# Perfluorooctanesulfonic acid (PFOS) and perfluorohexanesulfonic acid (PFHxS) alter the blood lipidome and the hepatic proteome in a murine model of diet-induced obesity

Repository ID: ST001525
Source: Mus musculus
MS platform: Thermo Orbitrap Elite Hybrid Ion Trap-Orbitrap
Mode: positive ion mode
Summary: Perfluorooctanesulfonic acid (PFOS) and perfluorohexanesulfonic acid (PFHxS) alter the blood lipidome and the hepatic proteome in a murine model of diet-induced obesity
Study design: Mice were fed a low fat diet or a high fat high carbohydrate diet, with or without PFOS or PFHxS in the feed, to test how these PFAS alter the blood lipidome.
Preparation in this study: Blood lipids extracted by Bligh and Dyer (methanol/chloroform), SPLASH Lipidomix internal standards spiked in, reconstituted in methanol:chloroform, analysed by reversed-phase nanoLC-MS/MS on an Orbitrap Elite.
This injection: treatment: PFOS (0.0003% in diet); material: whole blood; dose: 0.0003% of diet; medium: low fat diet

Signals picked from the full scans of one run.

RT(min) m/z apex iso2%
28.92 520.650 1.5e3 -
28.92 415.273 7.9e2 -
29.01 465.142 2.3e3 -
29.01 401.984 1.3e3 -
29.07 1073.308 1.4e3 -
29.07 473.040 1.2e3 -
29.07 584.355 9.3e2 -
29.10 535.325 2.0e3 -
29.10 541.001 1.6e3 -
29.10 478.208 1.0e3 -
29.15 402.982 1.0e3 -
29.15 390.111 7.9e2 -
29.15 519.329 7.7e2 -
29.17 489.070 1.8e3 -
29.17 628.195 1.2e3 -
29.17 439.267 7.7e2 -
29.20 413.073 2.4e3 -
29.20 461.287 1.7e3 -
29.20 410.178 1.5e3 -
29.20 351.216 1.0e3 -
29.20 399.021 7.8e2 -
29.20 395.080 7.6e2 -
29.24 559.131 9.5e3 22
29.24 1072.307 1.4e3 -
29.24 445.293 1.1e3 -
29.24 524.371 9.2e2 -
29.24 597.153 7.7e2 -
29.24 383.168 7.7e2 -
29.26 359.064 1.3e3 -
29.26 443.277 9.8e2 -
29.26 543.329 9.1e2 -
29.26 393.014 8.2e2 -
29.29 393.225 1.4e4 -
29.29 554.176 5.7e3 -
29.29 431.091 3.3e3 -
29.29 555.676 1.9e3 -
29.29 550.001 1.9e3 -
29.29 361.235 1.5e3 -
29.29 476.003 9.9e2 -
29.31 493.277 5.1e3 -
